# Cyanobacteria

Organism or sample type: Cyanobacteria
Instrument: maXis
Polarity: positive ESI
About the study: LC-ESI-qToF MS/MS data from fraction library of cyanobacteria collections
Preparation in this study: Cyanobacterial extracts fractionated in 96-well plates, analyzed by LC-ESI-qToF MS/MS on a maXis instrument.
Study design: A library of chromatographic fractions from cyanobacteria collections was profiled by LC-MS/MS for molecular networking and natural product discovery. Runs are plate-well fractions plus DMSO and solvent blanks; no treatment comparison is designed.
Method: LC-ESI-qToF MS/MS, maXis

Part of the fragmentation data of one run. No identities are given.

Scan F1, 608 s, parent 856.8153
<moz>156.985 367.228 369.891 413.272 429.204 466.532 467.190 467.536 468.539 469.538 487.229 634.888 799.512 853.526</moz>
<height>4 4 4 5 4 100 4 30 10 4 4 4 4 5</height>

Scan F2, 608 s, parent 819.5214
<moz>174.094 226.950 233.109 284.779 322.209 362.926 427.291 429.238 430.243 430.909 431.237 432.241 636.796 816.070</moz>
<height>5 10 3 3 4 3 3 100 31 5 20 5 3 4</height>

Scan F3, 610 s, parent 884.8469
<moz>226.951 252.888 301.151 329.966 413.265 414.272 493.277 494.567 495.300 495.567 496.299 496.566 498.893 882.634</moz>
<height>7 5 4 4 17 4 4 100 21 39 14 6 4 4</height>

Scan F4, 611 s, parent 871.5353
<moz>175.107 301.139 314.847 354.155 413.265 414.267 415.268 430.916 479.535 480.549 481.250 481.554 482.259 803.553</moz>
<height>6 18 6 6 100 29 9 8 7 55 7 22 14 11</height>

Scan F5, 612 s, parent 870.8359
<moz>266.252 362.928 366.249 413.264 414.270 480.549 481.552 482.232 482.259 482.555 483.369 483.573 804.525 867.571</moz>
<height>10 13 10 100 46 74 54 15 11 16 10 12 14 9</height>

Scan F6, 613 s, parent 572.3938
<moz>168.042 214.159 248.118 260.753 266.131 352.930 400.249 413.268 426.085 476.343 489.794 551.374 570.366 572.393</moz>
<height>7 7 6 6 6 7 6 12 6 6 7 7 7 100</height>

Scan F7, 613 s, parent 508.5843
<moz>186.890 242.284 270.318 279.171 306.883 334.093 360.342 374.893 397.657 413.267 414.270 416.392 498.391 506.562</moz>
<height>21 30 22 30 20 21 22 22 22 100 34 21 25 64</height>

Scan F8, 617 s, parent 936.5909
<moz>226.948 336.154 339.134 340.138 341.153 413.265 414.272 428.207 429.214 543.269 545.299 546.301 547.312 551.321</moz>
<height>31 13 100 32 13 30 11 23 14 11 55 33 19 13</height>

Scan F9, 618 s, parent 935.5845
<moz>226.950 339.135 340.135 341.141 362.939 413.258 428.206 429.213 543.286 545.303 546.302 547.305 702.840 728.808</moz>
<height>12 94 19 6 6 15 37 11 7 100 34 12 6 8</height>

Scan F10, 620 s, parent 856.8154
<moz>158.964 226.954 253.169 294.972 310.836 351.201 362.917 413.261 442.865 466.528 467.537 468.758 538.263 583.881</moz>
<height>6 13 6 7 7 6 8 6 6 100 17 7 6 6</height>

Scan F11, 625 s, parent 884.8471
<moz>147.112 226.955 260.896 273.160 413.263 415.275 456.839 492.547 494.053 494.566 494.770 495.304 495.567 579.857</moz>
<height>7 11 7 8 6 6 7 7 6 100 7 8 57 7</height>

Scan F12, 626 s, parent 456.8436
<moz>137.082 171.008 189.013 200.165 279.908 301.142 302.913 344.854 388.851 412.824 413.267 414.271 415.267 455.293</moz>
<height>6 6 11 6 6 13 6 7 5 5 100 38 8 6</height>

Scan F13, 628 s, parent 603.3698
<moz>158.964 162.051 185.128 201.049 216.068 217.129 220.931 252.884 371.148 378.837 413.266 433.073 548.549 603.364</moz>
<height>6 7 7 6 7 6 6 6 6 7 6 6 6 100</height>

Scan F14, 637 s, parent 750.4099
<moz>226.952 331.146 362.919 456.840 653.311 693.339 694.343 695.349 709.380 710.382 711.380 712.382 713.394 746.854</moz>
<height>7 4 3 4 3 4 4 4 100 50 51 30 4 3</height>

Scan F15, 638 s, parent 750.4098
<moz>158.964 226.953 413.265 414.277 653.318 693.356 695.347 709.382 710.390 711.383 712.385 713.392 747.474 750.402</moz>
<height>2 6 2 3 3 4 3 100 35 61 24 10 2 4</height>

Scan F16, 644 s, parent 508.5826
<moz>185.900 201.899 208.962 268.320 308.877 317.843 364.802 373.740 375.111 441.301 442.861 485.297 506.540 508.578</moz>
<height>5 7 6 5 5 6 6 5 6 6 6 5 6 100</height>

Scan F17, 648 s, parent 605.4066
<moz>161.057 197.079 207.062 225.077 238.089 252.872 311.921 321.131 362.931 529.050 545.374 603.374 603.531 605.405</moz>
<height>17 9 11 13 9 9 13 10 11 11 14 36 11 100</height>

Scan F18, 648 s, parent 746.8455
<moz>653.316 693.350 694.353 709.379 710.385 711.382 746.846</moz>
<height>2 10 4 100 34 15 5</height>

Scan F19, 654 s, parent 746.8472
<moz>693.349 709.378 710.381 711.380 746.843</moz>
<height>4 100 39 18 4</height>

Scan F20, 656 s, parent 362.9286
<moz>128.034 158.963 160.966 170.908 226.810 226.953 229.079 250.876 296.143 338.337 360.236 361.159 361.229 361.272</moz>
<height>6 100 7 8 7 96 7 9 6 5 7 11 16 11</height>

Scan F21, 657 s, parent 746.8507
<moz>653.320 693.348 694.351 709.380 710.382 711.379</moz>
<height>2 4 3 100 32 19</height>

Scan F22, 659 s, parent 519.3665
<moz>252.874 268.258 276.149 394.083 405.741 407.248 472.890 475.304 481.298 481.804 516.347 517.377 517.534 519.362</moz>
<height>6 6 7 8 6 10 6 6 6 6 6 14 6 100</height>

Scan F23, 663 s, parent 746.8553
<moz>693.341 709.284 709.378 710.382 711.374 746.847</moz>
<height>6 2 100 32 18 3</height>

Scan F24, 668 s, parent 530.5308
<moz>158.961 185.144 196.992 222.164 226.953 227.951 321.189 331.178 466.762 486.354 528.460 528.492 528.549 530.526</moz>
<height>14 10 8 8 50 8 9 9 10 7 8 9 11 100</height>

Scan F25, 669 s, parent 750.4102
<moz>226.952 631.425 653.314 693.350 694.343 695.345 708.954 709.378 710.383 711.380 712.378 713.384 747.844 750.407</moz>
<height>3 2 4 5 3 3 3 100 36 54 18 5 3 3</height>

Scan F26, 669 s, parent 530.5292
<moz>158.960 166.849 201.959 203.036 207.963 226.953 227.948 298.975 311.012 430.914 499.382 516.558 528.548 530.523</moz>
<height>7 8 8 7 7 61 7 8 7 11 7 8 19 100</height>

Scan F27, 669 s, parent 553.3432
<moz>226.947 228.092 284.299 310.310 440.837 441.221 497.277 498.280 499.282 508.542 509.546 534.575 550.622 553.341</moz>
<height>3 3 4 3 4 11 100 46 9 8 4 3 9 4</height>

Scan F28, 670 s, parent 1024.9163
<moz>158.962 165.131 171.121 207.109 226.948 227.969 430.913 456.018 494.563 495.568 496.564 498.903 942.620 960.320</moz>
<height>13 8 11 7 21 7 10 9 100 30 14 8 8 8</height>

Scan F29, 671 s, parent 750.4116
<moz>430.926 631.461 653.322 693.343 695.342 709.377 710.379 711.379 712.383 713.380 746.845 747.856 748.839 750.409</moz>
<height>3 3 6 7 8 100 44 46 18 7 4 7 3 3</height>

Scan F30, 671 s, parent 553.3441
<moz>226.948 254.139 270.232 319.261 386.153 441.214 442.208 465.536 497.278 498.277 498.338 499.275 515.277 551.655</moz>
<height>9 5 6 5 5 12 7 5 100 30 5 8 7 10</height>

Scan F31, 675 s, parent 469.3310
<moz>179.173 200.954 242.281 252.973 269.958 353.960 404.802 436.868 466.531 467.283 467.358 467.537 467.784 469.328</moz>
<height>4 4 5 5 5 4 4 4 64 5 5 58 4 100</height>

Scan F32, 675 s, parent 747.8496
<moz>99.084 158.972 173.061 293.266 430.913 480.820 496.602 709.378 710.384 711.380 712.378 714.994 744.837 747.845</moz>
<height>7 7 6 4 7 5 5 100 54 45 12 5 7 14</height>

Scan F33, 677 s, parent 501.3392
<moz>158.965 226.951 228.971 252.878 265.194 294.928 298.958 320.865 320.907 362.923 363.910 470.981 498.398 501.338</moz>
<height>16 100 6 15 7 11 8 9 8 16 8 8 7 10</height>

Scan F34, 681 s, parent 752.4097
<moz>132.992 221.858 494.564 633.416 653.303 693.349 709.378 710.382 711.380 712.375 731.671 748.832 749.830 750.532</moz>
<height>8 9 8 8 9 12 100 54 46 22 8 9 8 9</height>

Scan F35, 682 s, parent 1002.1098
<moz>181.042 199.096 226.950 241.163 311.015 362.924 434.897 494.565 495.567 496.568 566.893 620.915 770.859 933.779</moz>
<height>6 6 25 6 6 8 6 100 39 11 10 6 6 6</height>

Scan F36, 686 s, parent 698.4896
<moz>158.959 223.097 226.951 229.149 243.180 246.157 362.924 374.311 430.919 498.906 566.879 696.535 696.650 698.486</moz>
<height>18 11 100 12 11 11 28 11 40 13 20 10 11 40</height>

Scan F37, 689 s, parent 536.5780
<moz>181.120 226.950 255.283 284.294 444.069 453.878 470.337 482.558 533.397 533.831 533.870 534.548 534.588 536.574</moz>
<height>7 9 7 13 7 6 6 6 8 6 8 7 10 100</height>

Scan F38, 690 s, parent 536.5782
<moz>184.887 242.925 256.263 265.966 270.321 284.290 420.924 520.576 533.346 533.826 534.323 534.550 534.595 536.575</moz>
<height>9 9 9 9 8 21 9 14 11 9 10 14 16 100</height>

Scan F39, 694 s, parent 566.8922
<moz>158.962 226.951 294.936 362.927 363.936 366.944 430.915 431.917 498.295 498.899 499.903 521.580 522.563 565.351</moz>
<height>16 86 27 100 10 9 68 10 9 13 11 8 9 30</height>

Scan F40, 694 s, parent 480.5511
<moz>151.149 185.891 226.128 226.952 275.133 282.311 320.067 345.230 381.303 404.951 413.260 442.194 478.269 480.548</moz>
<height>5 6 4 8 5 4 7 5 6 5 6 6 4 100</height>

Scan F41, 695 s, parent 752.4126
<moz>158.962 197.096 226.957 305.269 364.178 494.554 636.398 702.876 709.383 710.382 711.379 712.391 749.516 749.630</moz>
<height>13 8 19 9 8 10 8 9 100 37 32 22 8 13</height>

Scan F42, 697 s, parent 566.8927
<moz>152.043 158.966 226.951 270.272 287.167 294.933 362.927 363.938 430.913 492.561 530.534 547.587 564.383 565.355</moz>
<height>9 16 100 9 8 30 83 11 36 11 21 8 9 9</height>

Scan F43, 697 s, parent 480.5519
<moz>197.049 208.998 225.122 226.946 228.241 242.287 254.286 256.257 270.311 284.898 298.332 413.280 478.534 480.549</moz>
<height>7 7 6 9 7 12 15 6 7 7 6 7 8 100</height>

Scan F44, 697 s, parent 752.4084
<moz>150.157 157.098 226.949 321.257 362.918 388.854 655.319 694.320 709.381 710.386 711.383 712.385 748.525 749.499</moz>
<height>8 9 14 9 13 8 9 9 100 45 67 49 13 10</height>

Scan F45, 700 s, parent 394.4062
<moz>111.046 116.113 130.161 156.135 158.965 184.170 198.181 226.948 240.225 254.248 324.324 338.347 354.760 394.400</moz>
<height>5 4 10 6 16 3 8 6 4 4 4 6 4 100</height>

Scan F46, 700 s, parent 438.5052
<moz>87.084 99.113 130.159 156.141 214.252 216.941 326.356 327.742 336.056 394.398 395.407 431.277 434.320 438.501</moz>
<height>4 5 4 5 5 4 4 4 4 21 11 4 4 100</height>

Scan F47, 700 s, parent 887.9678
<moz>165.128 226.948 352.814 362.926 430.912 494.562 495.567 496.565 567.292 607.285 609.245 609.282 763.774 833.797</moz>
<height>3 8 3 8 5 100 40 13 3 7 3 4 3 3</height>

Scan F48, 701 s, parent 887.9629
<moz>158.963 226.956 284.891 294.951 362.924 394.196 430.916 494.566 495.571 496.577 607.268 609.273 862.113 885.579</moz>
<height>14 12 10 15 25 9 14 100 30 16 11 19 11 10</height>

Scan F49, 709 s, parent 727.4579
<moz>201.091 481.304 482.279 497.301 498.313 597.364 612.366 612.405 658.599 685.440 686.439 687.442 725.443 727.465</moz>
<height>14 24 23 18 14 14 29 23 14 100 60 30 15 42</height>

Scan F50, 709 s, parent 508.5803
<moz>270.311 284.307 361.198 362.937 399.821 469.338 471.797 492.508 505.313 505.398 506.432 506.535 506.572 508.579</moz>
<height>7 7 6 8 6 9 6 6 6 10 9 10 7 100</height>

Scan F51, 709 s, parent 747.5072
<moz>90.993 158.964 205.088 251.092 632.393 687.484 693.360 709.383 709.468 710.389 711.378 743.528 744.839 747.503</moz>
<height>13 17 17 24 15 15 13 70 18 46 24 15 20 100</height>

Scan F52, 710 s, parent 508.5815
<moz>102.095 131.102 204.105 208.907 256.262 263.910 270.312 281.309 285.302 314.806 404.271 474.805 506.569 508.581</moz>
<height>9 9 7 7 11 7 9 7 7 9 9 7 11 100</height>

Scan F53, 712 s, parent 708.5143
<moz>158.961 226.950 439.204 440.201 495.266 496.273 497.276 551.325 552.332 607.390 663.451 664.453 706.635 708.509</moz>
<height>13 12 35 15 100 39 14 58 33 14 61 29 34 71</height>

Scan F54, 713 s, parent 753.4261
<moz>226.951 578.156 685.429 686.431 687.434 703.460 709.382 710.386 711.373 712.383 713.380 749.499 750.530 753.416</moz>
<height>7 6 100 37 8 12 15 14 18 10 7 8 7 8</height>

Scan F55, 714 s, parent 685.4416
<moz>684.644 685.435</moz>
<height>1 100</height>

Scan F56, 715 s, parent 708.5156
<moz>439.202 440.205 495.264 496.270 497.271 551.326 552.331 607.387 608.390 663.449 664.452 665.461 706.631 708.509</moz>
<height>21 12 100 43 8 42 25 23 8 65 33 9 26 74</height>

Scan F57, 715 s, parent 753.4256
<moz>226.952 431.112 475.327 685.429 686.435 687.443 709.378 710.385 711.372 712.371 749.497 750.461 751.505 753.414</moz>
<height>9 7 8 100 70 26 27 18 22 22 15 9 12 31</height>

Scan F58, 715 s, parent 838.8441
<moz>158.962 175.114 176.124 226.951 362.923 430.915 498.902 559.987 566.878 634.877 692.117 702.861 706.628 770.848</moz>
<height>16 9 10 100 34 33 11 9 34 21 8 12 35 10</height>

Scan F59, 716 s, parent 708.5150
<moz>439.201 440.207 495.266 496.268 497.266 551.330 552.337 607.389 608.403 663.457 664.459 665.462 706.632 708.511</moz>
<height>23 12 100 37 10 39 16 20 7 65 21 8 9 71</height>

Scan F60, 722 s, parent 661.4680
<moz>161.055 207.064 225.074 226.954 243.086 362.923 377.191 439.203 495.268 549.335 550.357 601.444 658.612 661.464</moz>
<height>10 10 17 7 9 6 8 7 7 7 7 9 10 100</height>

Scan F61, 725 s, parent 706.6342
<moz>159.005 227.008 363.011 431.021 439.308 495.381 497.378 551.468 552.474 607.522 607.569 663.616 664.623 704.636</moz>
<height>19 39 19 54 23 52 18 30 41 17 13 100 45 15</height>

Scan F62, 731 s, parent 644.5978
<moz>146.122 158.962 226.949 242.922 242.975 282.275 301.216 405.282 507.133 630.603 640.938 641.464 642.475 644.594</moz>
<height>2 2 2 2 2 2 2 2 2 4 2 2 2 100</height>

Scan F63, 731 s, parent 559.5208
<moz>226.949 279.238 294.936 330.855 354.891 420.891 428.265 430.912 499.371 507.806 525.421 549.478 557.539 559.516</moz>
<height>10 6 8 5 6 6 5 6 6 5 5 5 6 100</height>

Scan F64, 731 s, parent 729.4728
<moz>226.949 231.102 252.876 481.317 482.275 499.308 612.376 613.388 685.433 686.440 687.444 698.978 727.502 729.470</moz>
<height>6 4 6 10 5 4 11 7 100 62 20 4 7 8</height>

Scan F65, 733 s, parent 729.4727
<moz>312.222 362.929 430.909 481.302 482.283 483.251 494.555 497.289 612.378 613.391 685.435 686.435 687.443 688.441</moz>
<height>6 7 7 7 10 8 8 8 16 9 100 90 19 9</height>

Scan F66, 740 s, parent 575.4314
<moz>226.957 256.263 315.225 351.183 463.308 508.409 535.407 572.375 572.436 572.533 572.568 573.399 573.523 575.430</moz>
<height>13 6 5 9 10 5 5 5 6 5 5 5 6 100</height>

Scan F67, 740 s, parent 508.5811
<moz>116.905 163.151 179.950 184.877 226.952 228.267 256.263 306.896 326.987 342.779 371.156 395.233 506.547 508.582</moz>
<height>3 3 3 3 7 3 4 3 3 3 3 5 8 100</height>

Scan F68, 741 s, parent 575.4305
<moz>226.951 256.264 315.310 351.181 463.302 464.302 531.335 533.350 571.371 572.425 572.527 572.579 573.397 575.430</moz>
<height>4 5 2 4 5 4 3 4 2 4 3 3 6 100</height>

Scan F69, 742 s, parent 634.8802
<moz>117.099 158.963 226.950 362.926 363.928 430.921 431.914 467.555 498.916 566.889 616.513 618.367 631.439 631.576</moz>
<height>10 27 100 30 14 44 13 9 13 13 10 9 10 9</height>

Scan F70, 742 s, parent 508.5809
<moz>94.033 97.099 257.275 270.318 285.309 305.169 356.215 384.150 464.406 484.569 505.340 506.540 506.576 508.583</moz>
<height>6 6 6 6 7 6 6 5 6 6 6 6 6 100</height>

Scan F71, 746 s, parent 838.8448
<moz>158.963 219.100 226.952 227.953 294.939 362.931 430.910 430.920 498.905 566.894 568.895 634.864 702.869 770.867</moz>
<height>24 19 100 16 24 17 14 23 15 44 20 16 28 18</height>

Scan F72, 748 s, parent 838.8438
<moz>158.963 177.146 212.242 226.951 294.942 362.926 430.906 498.881 566.881 634.873 702.871 707.642 770.838 819.672</moz>
<height>13 11 10 100 14 27 29 13 48 25 41 12 15 10</height>

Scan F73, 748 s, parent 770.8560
<moz>158.963 226.952 227.958 315.200 327.188 362.930 430.913 498.897 499.890 500.890 545.358 566.890 634.876 702.889</moz>
<height>28 100 6 7 6 31 21 34 9 9 6 32 14 13</height>

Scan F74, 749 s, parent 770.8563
<moz>114.903 146.111 158.961 226.951 363.935 366.897 430.918 498.905 566.891 597.448 631.455 634.896 702.870 723.223</moz>
<height>10 10 38 100 15 10 48 46 19 11 11 14 10 10</height>

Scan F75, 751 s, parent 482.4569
<moz>228.229 242.279 282.316 284.294 306.317 324.331 347.194 370.338 371.005 413.265 423.209 449.047 480.554 482.454</moz>
<height>9 9 12 10 8 7 14 14 8 7 8 8 100 36</height>
